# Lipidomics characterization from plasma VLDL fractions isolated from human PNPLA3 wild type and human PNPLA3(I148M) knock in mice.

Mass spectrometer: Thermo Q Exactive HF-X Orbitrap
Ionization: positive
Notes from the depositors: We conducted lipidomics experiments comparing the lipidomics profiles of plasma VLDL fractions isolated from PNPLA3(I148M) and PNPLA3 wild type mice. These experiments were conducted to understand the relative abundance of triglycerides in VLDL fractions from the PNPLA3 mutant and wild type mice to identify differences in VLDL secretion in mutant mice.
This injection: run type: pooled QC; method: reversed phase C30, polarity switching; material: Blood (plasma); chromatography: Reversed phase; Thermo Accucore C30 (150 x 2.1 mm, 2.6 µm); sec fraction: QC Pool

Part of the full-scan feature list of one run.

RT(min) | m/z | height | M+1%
21.03 | 249.1550 | 2.0e5 | -
21.04 | 691.6720 | 5.3e5 | 49
21.04 | 406.3102 | 2.9e5 | -
21.04 | 839.7092 | 2.6e5 | -
21.04 | 577.5675 | 2.5e5 | -
21.04 | 571.4606 | 2.2e5 | -
21.04 | 219.1448 | 1.9e5 | -
21.04 | 688.6388 | 3.3e5 | -
21.04 | 955.7693 | 2.9e5 | -
21.04 | 937.0037 | 2.4e5 | -
21.04 | 853.6870 | 2.3e5 | -
21.04 | 268.1017 | 2.2e5 | -
21.04 | 989.8619 | 2.0e5 | -
21.04 | 235.1548 | 1.9e5 | -
21.05 | 215.1252 | 3.5e5 | -
21.05 | 227.1000 | 2.8e5 | -
21.05 | 266.1723 | 2.1e5 | -
21.05 | 633.6299 | 2.0e5 | -
21.05 | 761.6715 | 2.0e5 | -
21.06 | 443.3338 | 2.0e5 | -
21.07 | 207.0851 | 2.9e5 | -
21.07 | 601.6025 | 2.1e5 | -
21.07 | 705.6923 | 1.8e5 | -
21.07 | 702.7315 | 1.9e5 | -
21.08 | 685.4351 | 2.5e5 | -
21.08 | 272.1544 | 2.4e5 | -
21.08 | 255.0746 | 2.2e5 | -
21.08 | 227.1863 | 2.0e5 | -
21.08 | 390.2973 | 1.8e5 | -
21.09 | 912.8013 | 6.7e5 | 69
21.09 | 413.2656 | 3.4e5 | -
21.09 | 722.5883 | 3.2e5 | -
21.09 | 649.6300 | 2.4e5 | -
21.09 | 677.6609 | 2.4e5 | -
21.09 | 283.2241 | 2.1e5 | -
21.09 | 231.1951 | 2.1e5 | -
21.09 | 551.2401 | 2.1e5 | -
21.09 | 381.1491 | 2.0e5 | -
21.09 | 765.7191 | 1.9e5 | -
21.09 | 307.2485 | 1.9e5 | -
21.09 | 243.1811 | 1.9e5 | -
21.09 | 266.1469 | 1.8e5 | -
21.10 | 638.6260 | 3.9e5 | -
21.10 | 293.2693 | 2.0e5 | -
21.10 | 731.6852 | 1.8e5 | -
21.10 | 257.1603 | 1.8e5 | -
21.10 | 240.1450 | 1.8e5 | -
21.11 | 573.5716 | 3.6e5 | -
21.11 | 281.1217 | 2.7e5 | -
21.11 | 409.3117 | 2.5e5 | -
21.11 | 224.6979 | 2.2e5 | -
21.11 | 255.0849 | 2.1e5 | -
21.11 | 477.4776 | 2.1e5 | -
21.11 | 310.2346 | 4.7e5 | -
21.11 | 374.3023 | 3.8e5 | -
21.11 | 908.9729 | 3.2e5 | -
21.11 | 406.3284 | 3.0e5 | -
21.11 | 729.7588 | 2.0e5 | -
21.11 | 746.7576 | 1.9e5 | -
21.11 | 750.7514 | 1.8e5 | -
21.11 | 265.2018 | 1.8e5 | -
21.12 | 224.6913 | 2.9e5 | -
21.12 | 392.3129 | 2.9e5 | -
21.12 | 919.7146 | 2.8e5 | 69
21.12 | 965.0350 | 2.4e5 | -
21.12 | 313.1161 | 2.2e5 | -
21.12 | 715.6053 | 2.1e5 | -
21.12 | 680.6734 | 1.9e5 | -
21.12 | 280.1755 | 1.9e5 | -
21.12 | 1071.0607 | 1.8e5 | -
21.13 | 226.0988 | 3.1e5 | -
21.13 | 941.8275 | 2.7e5 | -
21.13 | 202.1377 | 2.6e5 | -
21.13 | 722.7207 | 2.0e5 | -
21.13 | 384.3465 | 1.9e5 | -
21.14 | 796.7374 | 3.5e5 | -
21.14 | 877.7247 | 3.4e5 | -
21.14 | 224.9423 | 1.9e5 | -
21.14 | 438.2271 | 1.8e5 | -
21.14 | 244.1652 | 4.2e5 | -
21.14 | 269.1966 | 2.6e5 | -
21.14 | 268.1756 | 2.5e5 | -
21.14 | 235.1547 | 2.5e5 | -
21.14 | 323.1445 | 2.4e5 | -
21.15 | 943.8079 | 5.4e5 | 75
21.15 | 751.5170 | 5.4e5 | -
21.15 | 366.2482 | 2.9e5 | -
21.15 | 210.1598 | 2.5e5 | -
21.15 | 215.1752 | 2.2e5 | -
21.16 | 277.1401 | 3.7e5 | -
21.16 | 829.3631 | 3.7e5 | -
21.16 | 279.1810 | 2.2e5 | -
21.16 | 219.0856 | 2.0e5 | -
21.17 | 212.1934 | 3.8e5 | -
21.17 | 393.3197 | 3.6e5 | -
21.17 | 212.1491 | 2.9e5 | -
21.18 | 884.8367 | 7.0e5 | -
21.18 | 830.2344 | 5.6e5 | 140
21.18 | 246.1274 | 5.1e5 | -
21.18 | 745.7541 | 4.0e5 | -
